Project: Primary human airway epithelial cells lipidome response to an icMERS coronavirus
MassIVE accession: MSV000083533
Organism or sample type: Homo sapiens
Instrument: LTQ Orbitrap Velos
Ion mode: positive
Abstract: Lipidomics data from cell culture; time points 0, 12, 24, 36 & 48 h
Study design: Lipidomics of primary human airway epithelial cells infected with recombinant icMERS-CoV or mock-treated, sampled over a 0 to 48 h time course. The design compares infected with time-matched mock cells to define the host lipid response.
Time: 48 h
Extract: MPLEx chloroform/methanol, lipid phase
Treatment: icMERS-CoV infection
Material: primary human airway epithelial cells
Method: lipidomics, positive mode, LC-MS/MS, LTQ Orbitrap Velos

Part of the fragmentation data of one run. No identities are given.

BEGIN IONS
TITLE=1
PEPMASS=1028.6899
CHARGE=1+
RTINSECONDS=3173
511.4853 4
522.6012 13
523.6666 18
524.7424 15
540.6499 54
541.7471 100
542.6175 77
609.4147 4
703.6111 25
704.6913 41
840.7616 5
848.8939 4
864.8459 13
865.8695 30
866.7849 66
968.8711 6
1010.8706 39
1012.0721 6
END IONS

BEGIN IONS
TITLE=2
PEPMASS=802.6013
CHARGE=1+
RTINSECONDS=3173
184.0637 100
185.1281 6
444.3707 4
445.3979 5
503.4198 7
504.4428 9
538.4162 4
603.6841 93
617.6454 33
619.6908 8
653.5631 3
683.6583 11
690.8213 3
742.7551 8
743.5966 82
744.7991 14
784.7758 32
785.6731 8
END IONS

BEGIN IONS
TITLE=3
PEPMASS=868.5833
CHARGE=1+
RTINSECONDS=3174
184.0894 15
325.2775 19
341.3072 17
429.2557 16
533.4572 12
630.2181 15
667.6163 15
677.5549 24
683.7675 35
738.5630 26
751.7207 22
754.7399 16
755.6405 21
809.8853 13
810.7358 20
823.8384 14
850.6921 100
851.6528 33
END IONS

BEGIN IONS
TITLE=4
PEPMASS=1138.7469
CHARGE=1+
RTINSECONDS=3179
563.2650 23
619.3573 28
675.4344 44
727.5677 3
729.2699 88
731.4683 65
783.6829 3
785.3033 100
786.1417 5
787.4989 14
840.7759 23
841.4666 59
842.3652 2
843.6316 11
896.3191 6
897.4536 35
899.7083 3
953.4550 11
END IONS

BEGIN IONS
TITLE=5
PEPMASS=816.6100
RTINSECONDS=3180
184.0535 24
185.0220 2
518.3792 3
546.5103 3
629.6277 11
630.6794 12
631.6586 100
756.6599 7
757.6796 3
784.7324 2
798.6985 15
799.8103 3
END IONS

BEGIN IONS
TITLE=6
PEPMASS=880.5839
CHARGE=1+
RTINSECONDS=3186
603.6578 25
605.7047 10
609.6865 13
620.6237 15
640.5726 13
726.6078 9
762.8440 11
765.8052 20
785.6436 12
804.7135 9
809.9292 11
822.0200 14
822.7301 27
833.0748 9
836.7217 9
845.6487 12
862.7185 100
863.7623 34
END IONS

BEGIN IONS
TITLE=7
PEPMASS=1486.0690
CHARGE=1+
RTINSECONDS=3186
703.6581 11
704.7260 7
706.7189 4
730.6167 91
731.3666 3
744.5927 12
756.5909 100
757.3154 2
770.6580 12
780.7018 5
782.6685 17
783.6533 9
913.7056 3
939.7701 5
965.1029 4
965.7584 22
966.8348 11
1427.2682 8
END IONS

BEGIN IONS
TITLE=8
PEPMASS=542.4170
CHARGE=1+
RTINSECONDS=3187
95.0851 23
120.0906 13
184.0718 48
217.0970 19
221.8827 16
224.8605 15
243.0159 40
262.2512 100
285.8647 16
286.3004 17
412.7931 16
478.5587 17
524.5272 51
END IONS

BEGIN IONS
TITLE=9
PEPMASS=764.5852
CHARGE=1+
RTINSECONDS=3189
184.0218 15
185.0207 2
186.0580 3
577.5999 18
578.6146 16
579.6248 94
580.4869 3
581.5450 2
603.6530 5
623.5486 53
666.5988 6
705.4758 4
706.6683 100
721.6201 3
746.6448 5
747.3131 4
END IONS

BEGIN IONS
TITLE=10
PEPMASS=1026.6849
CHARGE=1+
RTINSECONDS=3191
302.0858 7
400.1062 4
464.2061 2
522.5814 29
540.6414 100
541.6232 3
702.6207 28
863.7538 6
864.7017 41
1008.8599 19
END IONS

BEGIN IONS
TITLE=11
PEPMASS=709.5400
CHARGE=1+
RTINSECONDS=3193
124.9990 3
184.0722 100
185.0758 35
186.0766 26
187.0799 4
END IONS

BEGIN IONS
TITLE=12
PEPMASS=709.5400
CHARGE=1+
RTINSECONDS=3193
184.0376 100
185.0471 38
186.0485 21
END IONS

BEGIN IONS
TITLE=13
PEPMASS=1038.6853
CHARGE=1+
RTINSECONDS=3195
264.3247 3
418.2244 2
436.3078 3
534.5325 28
552.5547 7
561.5490 2
635.4933 2
653.7014 2
696.6826 2
714.7920 7
858.7700 10
876.6035 9
950.3550 2
980.7598 3
1020.7756 100
1021.7219 3
END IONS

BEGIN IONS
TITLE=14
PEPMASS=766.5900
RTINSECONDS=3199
95.0852 2
146.9807 35
184.0720 100
185.0758 8
238.0801 2
467.3726 3
561.4832 13
583.4655 38
625.5085 3
707.4574 25
766.5809 47
END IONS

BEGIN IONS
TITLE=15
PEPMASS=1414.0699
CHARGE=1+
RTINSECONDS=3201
706.6674 77
707.6543 100
708.6423 38
720.6839 12
721.6606 17
722.7230 7
889.6194 5
890.7373 9
891.7980 3
1354.2400 3
1355.1726 2
END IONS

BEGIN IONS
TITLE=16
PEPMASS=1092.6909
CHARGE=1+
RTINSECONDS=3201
527.3640 4
930.8104 100
931.8077 66
END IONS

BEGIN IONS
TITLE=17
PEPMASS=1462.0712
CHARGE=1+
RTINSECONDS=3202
706.6322 98
707.6162 41
720.6759 16
721.7028 6
730.6627 3
731.7974 3
732.6823 3
745.6472 3
756.6728 100
757.6712 61
770.6669 16
771.6586 9
889.7238 7
890.8075 3
939.6901 6
940.6849 6
1403.1495 3
1404.2794 8
END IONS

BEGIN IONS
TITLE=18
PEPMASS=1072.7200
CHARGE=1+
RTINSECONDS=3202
470.3314 4
498.4207 6
499.4733 8
566.7904 8
567.6805 27
568.7295 17
584.6394 87
585.6357 98
586.6215 100
746.7136 6
747.7786 26
748.7953 30
908.8186 9
909.8492 29
910.7251 88
1012.8716 6
1054.6663 29
1055.9520 4
END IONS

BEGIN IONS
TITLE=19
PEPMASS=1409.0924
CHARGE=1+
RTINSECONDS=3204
685.6965 2
702.9966 5
703.6744 54
704.7106 2
706.5845 77
707.5128 2
717.6960 4
720.7181 8
809.7745 2
889.0599 7
889.6818 100
END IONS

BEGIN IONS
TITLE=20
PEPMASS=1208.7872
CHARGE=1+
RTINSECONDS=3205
257.1432 10
619.4098 9
671.3192 23
675.4213 21
727.5009 39
731.5498 38
749.5490 11
783.5326 100
836.7716 9
837.4852 34
839.6958 28
893.4386 92
895.7026 19
948.9463 44
949.6761 75
1004.5779 9
1005.7472 32
1190.9318 31
END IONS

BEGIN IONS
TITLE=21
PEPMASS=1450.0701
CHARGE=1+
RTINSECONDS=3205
706.6353 82
707.6443 43
720.6639 11
721.6803 10
744.6572 100
745.6714 53
746.6954 2
758.7034 12
759.7067 8
889.7230 6
890.7097 3
927.7637 7
928.7404 4
1391.2592 3
1392.3171 6
END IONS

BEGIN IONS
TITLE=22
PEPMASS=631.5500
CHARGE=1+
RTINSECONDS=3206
178.2197 15
267.3007 20
268.3282 17
269.3370 15
271.3080 26
273.2758 19
291.3416 17
293.2952 28
341.3742 32
342.3881 61
343.3533 33
345.2993 50
346.3991 100
347.3477 64
348.4170 23
557.6859 38
575.6889 19
613.6422 88
END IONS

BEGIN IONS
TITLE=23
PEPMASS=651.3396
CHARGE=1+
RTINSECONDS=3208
277.2590 6
295.2720 69
321.9869 40
371.0766 3
595.4544 3
632.5464 7
634.2251 100
END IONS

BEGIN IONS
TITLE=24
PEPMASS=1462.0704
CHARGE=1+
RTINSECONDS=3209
706.6260 85
720.7434 11
730.6830 5
731.7095 5
732.6998 2
744.6968 2
756.6423 100
757.6692 3
770.6592 15
889.6741 5
939.7638 5
1403.2263 5
END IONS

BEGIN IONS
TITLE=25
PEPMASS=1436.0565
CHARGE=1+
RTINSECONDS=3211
706.6020 93
707.6063 5
720.6408 11
729.7089 5
730.6595 100
731.5760 2
744.7397 16
889.7839 9
890.7708 3
913.8589 5
915.7820 4
1377.2440 8
END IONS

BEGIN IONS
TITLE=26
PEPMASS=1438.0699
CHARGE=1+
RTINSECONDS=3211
706.6415 100
707.6229 63
708.6387 24
720.6400 14
721.6436 10
722.6456 4
730.6698 59
731.6533 76
732.6620 85
744.7525 6
745.6589 12
746.6496 14
889.6869 6
890.7300 7
914.6931 5
915.6672 5
1378.2360 4
1379.1708 8
END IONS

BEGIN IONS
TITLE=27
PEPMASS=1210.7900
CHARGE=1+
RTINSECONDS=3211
676.5931 22
694.5906 25
727.4875 58
728.4998 38
732.3240 27
733.6925 23
750.7126 21
783.5469 19
784.6786 34
785.7013 63
837.9669 42
839.5265 44
894.4517 79
895.6069 100
949.7881 26
951.6249 97
1007.2494 44
1192.7838 83
END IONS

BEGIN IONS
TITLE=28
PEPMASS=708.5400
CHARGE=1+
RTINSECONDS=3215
124.9992 2
184.0722 100
185.0758 26
186.0766 10
END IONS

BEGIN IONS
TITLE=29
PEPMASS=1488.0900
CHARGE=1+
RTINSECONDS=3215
706.6276 70
707.6277 4
720.6733 10
730.6645 11
731.6602 14
732.7231 22
744.6744 12
746.7821 4
756.6553 31
757.6420 15
758.7976 4
770.7128 5
782.6583 100
783.7085 3
796.7516 11
889.8011 3
965.7495 5
1429.1763 8
END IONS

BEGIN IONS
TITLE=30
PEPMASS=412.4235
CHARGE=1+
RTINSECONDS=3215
217.2504 3
259.1873 3
268.1901 4
293.1167 3
300.3473 24
301.2120 16
308.3126 5
326.3627 8
328.4046 3
334.2446 4
351.4233 10
367.3676 4
377.4349 5
378.3596 4
384.3700 65
394.3985 100
395.4651 72
396.3711 5
END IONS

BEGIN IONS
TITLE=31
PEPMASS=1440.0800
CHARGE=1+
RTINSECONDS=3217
706.6240 76
707.6347 96
708.6810 33
720.6535 13
721.6401 12
722.7969 5
731.6290 6
732.6514 77
733.6418 100
734.6407 34
746.6836 9
747.6432 14
748.6553 6
889.6146 4
890.7607 5
916.7086 7
1380.1487 7
1381.2555 9
END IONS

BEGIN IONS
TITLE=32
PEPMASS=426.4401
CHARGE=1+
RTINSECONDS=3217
396.4173 5
408.4172 100
END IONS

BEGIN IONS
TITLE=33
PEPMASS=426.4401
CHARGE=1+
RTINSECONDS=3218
408.4913 100
409.4290 6
END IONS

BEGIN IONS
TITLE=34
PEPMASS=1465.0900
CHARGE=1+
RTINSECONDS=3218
706.6400 54
707.6758 81
708.6725 53
709.7249 13
721.6871 13
731.7474 8
732.6672 100
733.6755 59
746.7468 13
747.7214 9
756.6787 43
757.6839 89
758.6940 74
759.6697 23
771.6873 12
772.7539 10
1405.1974 10
1406.2689 8
END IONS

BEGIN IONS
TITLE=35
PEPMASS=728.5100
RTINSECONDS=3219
184.0175 16
545.5232 14
668.9149 6
669.5366 100
END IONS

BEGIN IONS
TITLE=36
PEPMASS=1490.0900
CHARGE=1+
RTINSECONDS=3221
706.6545 54
707.6465 57
708.6506 17
732.6609 75
733.6558 83
734.6642 25
746.7632 13
747.6635 14
756.6416 68
757.6782 100
758.6574 36
770.6588 10
771.6780 13
782.7073 54
783.6937 86
784.7267 30
797.8440 9
1431.2811 12
END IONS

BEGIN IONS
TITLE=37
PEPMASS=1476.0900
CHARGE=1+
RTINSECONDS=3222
706.6510 23
718.6650 6
719.7341 5
720.7241 4
730.6695 7
731.7295 9
732.6540 77
744.6526 100
745.6492 13
746.6620 14
756.7439 5
757.6619 5
758.7067 15
770.6831 25
784.6816 3
915.6697 4
927.7919 4
1417.3776 6
END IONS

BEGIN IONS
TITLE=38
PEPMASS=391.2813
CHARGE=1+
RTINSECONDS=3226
71.1036 12
113.1016 33
148.9719 94
149.8214 2
167.0113 20
251.0926 3
259.8895 2
261.0273 24
278.0755 4
279.1448 100
373.3912 10
END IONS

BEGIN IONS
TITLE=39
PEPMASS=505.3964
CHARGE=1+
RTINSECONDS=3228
115.9072 9
123.0048 8
145.1864 10
242.1346 8
299.2964 9
310.7480 9
334.0554 10
448.3902 100
488.4242 57
END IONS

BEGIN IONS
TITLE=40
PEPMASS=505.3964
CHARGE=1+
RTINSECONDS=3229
193.2038 11
235.1317 4
237.1681 4
265.2912 4
295.3509 5
333.3624 3
363.4235 4
370.3788 5
445.4210 4
447.4530 8
448.4645 80
449.4901 14
469.5187 4
478.4613 13
487.5246 100
488.5315 62
489.3767 4
497.4253 5
END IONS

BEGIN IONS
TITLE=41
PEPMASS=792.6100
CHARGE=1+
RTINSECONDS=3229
91.8869 3
91.9411 3
146.9809 30
184.0722 100
185.0761 8
193.0986 4
198.8316 3
226.0669 4
283.7456 3
352.8971 3
401.3625 3
414.9819 3
463.0309 3
535.6091 3
587.4998 11
609.4805 21
733.4839 4
744.0646 3
END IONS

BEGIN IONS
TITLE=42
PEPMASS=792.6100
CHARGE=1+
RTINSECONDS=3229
184.0701 10
493.4784 12
509.4685 15
521.5552 4
605.6599 18
606.6351 7
607.6549 22
609.5652 17
616.5757 17
632.6486 5
633.4979 12
634.5622 16
650.5372 6
651.6387 18
733.5298 100
734.6786 9
758.7263 15
774.6877 15
END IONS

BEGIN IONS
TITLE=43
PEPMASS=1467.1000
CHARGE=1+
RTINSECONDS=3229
706.7095 3
732.6934 54
733.6636 100
734.6370 73
735.6356 19
746.6508 7
747.6611 13
748.7128 13
749.7439 2
760.6559 4
915.7875 3
916.7666 6
917.7136 6
1407.1932 4
1408.3257 2
END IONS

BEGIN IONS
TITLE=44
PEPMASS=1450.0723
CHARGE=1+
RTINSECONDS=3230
706.0066 5
706.6223 80
716.6134 4
717.7277 10
718.6232 44
720.6995 13
732.6356 55
733.7037 7
743.9976 4
744.6244 100
745.5914 5
746.6302 8
758.7318 13
889.6895 4
915.7142 6
927.7589 8
928.8120 3
1391.2412 8
END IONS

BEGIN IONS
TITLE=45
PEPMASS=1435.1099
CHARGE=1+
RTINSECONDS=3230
702.8198 6
703.6576 59
705.7197 2
706.7223 11
717.7791 4
728.6653 8
729.7224 13
730.6343 5
731.7380 4
732.6442 78
733.4183 4
746.7949 9
889.6962 11
913.7045 5
915.1024 8
915.7256 100
916.7318 3
1376.2913 2
END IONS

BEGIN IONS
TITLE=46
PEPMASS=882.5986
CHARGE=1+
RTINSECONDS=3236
297.2844 12
496.5510 17
540.6949 12
605.8175 25
662.8572 12
692.8678 14
708.7515 13
711.0258 12
744.8563 11
773.6558 14
793.7030 24
822.8219 39
824.4438 15
826.0269 15
845.8971 11
864.8472 100
865.6757 46
873.7117 11
END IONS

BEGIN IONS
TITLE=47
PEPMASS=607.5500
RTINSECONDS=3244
135.0627 8
136.1135 5
137.1276 8
247.2402 14
250.2845 9
265.2865 80
266.3000 100
267.2740 57
268.2813 40
294.3447 6
310.3460 7
321.3236 30
322.3388 38
323.3391 17
532.5804 29
533.6184 24
551.2689 26
589.7833 14
END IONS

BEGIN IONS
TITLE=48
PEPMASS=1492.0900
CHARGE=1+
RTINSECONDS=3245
732.6591 100
733.6641 93
734.6602 39
735.7405 10
746.7124 21
747.6471 12
748.6866 9
756.7471 7
757.6683 17
758.6906 76
759.6711 100
760.6682 73
772.7883 11
773.7132 15
774.7890 6
942.8009 6
1432.3707 6
1433.2424 8
END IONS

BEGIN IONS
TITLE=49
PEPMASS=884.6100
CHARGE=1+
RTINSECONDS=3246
269.2628 16
369.7676 13
453.4023 14
492.4199 16
605.8212 12
629.7202 16
636.6656 17
685.4993 13
699.8485 19
764.8243 19
808.7227 28
826.6810 69
830.7396 12
848.7035 36
853.7065 16
866.2666 27
866.8831 100
867.7490 45
END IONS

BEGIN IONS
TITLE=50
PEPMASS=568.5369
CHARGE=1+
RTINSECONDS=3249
241.3027 14
255.2266 100
269.2982 84
300.3434 12
314.3379 8
492.4914 7
508.5973 11
509.5081 6
510.5939 61
511.3749 5
512.3879 18
532.6257 6
533.6562 6
536.6501 8
549.8858 21
550.6038 80
551.5411 42
560.1396 6
END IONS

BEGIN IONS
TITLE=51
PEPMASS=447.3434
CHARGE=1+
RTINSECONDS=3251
85.0995 14
99.0778 14
141.0766 65
149.0790 4
289.0880 100
307.1997 28
429.4646 4
431.0852 19
END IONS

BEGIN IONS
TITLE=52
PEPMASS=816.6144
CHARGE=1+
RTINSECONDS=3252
184.0805 12
629.6770 8
630.6516 13
631.6460 100
758.6487 3
798.7427 7
799.8319 7
END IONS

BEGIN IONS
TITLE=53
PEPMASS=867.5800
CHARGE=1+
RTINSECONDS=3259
499.5482 5
606.6671 11
607.6569 5
612.6327 6
682.7338 5
684.7195 6
733.6573 9
734.7316 18
735.6306 43
736.7251 100
746.6627 7
807.8800 5
808.7043 14
809.7356 8
831.9598 8
849.1637 6
849.8973 39
850.7374 9
END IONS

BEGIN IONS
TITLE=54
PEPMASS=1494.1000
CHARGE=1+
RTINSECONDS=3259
732.7540 35
733.6727 72
734.6667 78
735.6227 42
736.6874 12
747.7979 11
748.6309 15
749.7162 9
758.6733 23
759.6744 79
760.6681 100
761.6688 69
762.7493 12
773.8447 6
774.8340 12
775.7633 8
943.7987 9
1434.1047 11
END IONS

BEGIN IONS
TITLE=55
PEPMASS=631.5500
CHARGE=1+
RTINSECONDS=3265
265.2612 3
272.2709 7
341.3686 49
342.3580 100
343.3645 67
349.3800 3
557.6761 2
END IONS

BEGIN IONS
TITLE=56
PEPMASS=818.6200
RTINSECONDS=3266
184.0598 38
508.4933 7
605.7223 13
606.9379 8
631.6272 16
632.8545 24
633.6715 100
660.6627 10
732.7192 19
733.6749 22
747.7424 10
755.4806 7
758.5983 8
759.5968 19
760.7349 44
784.6121 11
800.6320 72
801.6919 20
END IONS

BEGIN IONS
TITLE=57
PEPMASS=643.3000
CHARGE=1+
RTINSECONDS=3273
267.2410 35
268.2718 12
269.2783 15
340.0375 6
341.1582 7
342.0969 14
359.3964 5
624.2892 3
625.5354 21
626.2969 100
END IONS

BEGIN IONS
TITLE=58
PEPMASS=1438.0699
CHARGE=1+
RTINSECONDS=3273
704.5923 3
705.7687 18
706.6637 86
720.7593 12
731.7959 2
732.6758 100
733.6360 15
734.6981 2
746.7021 13
889.8298 6
915.6836 20
916.7375 13
1379.2196 5
END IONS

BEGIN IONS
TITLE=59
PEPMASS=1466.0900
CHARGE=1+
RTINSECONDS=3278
706.7684 5
707.6754 6
732.6779 82
733.6576 100
734.6312 31
746.6667 12
747.6794 13
748.6827 7
758.7170 6
759.6769 9
760.6824 4
915.7086 4
916.7427 7
917.8090 2
1406.3420 3
1407.2894 3
END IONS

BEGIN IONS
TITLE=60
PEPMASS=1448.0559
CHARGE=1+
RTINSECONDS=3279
690.6460 44
704.6978 19
714.5366 7
715.4594 8
716.6521 84
730.8341 11
732.7972 60
733.6656 16
744.6826 7
746.7872 10
758.0881 13
758.8326 100
773.0231 9
873.8456 6
899.7202 7
915.7716 18
941.8473 5
1389.3574 6
END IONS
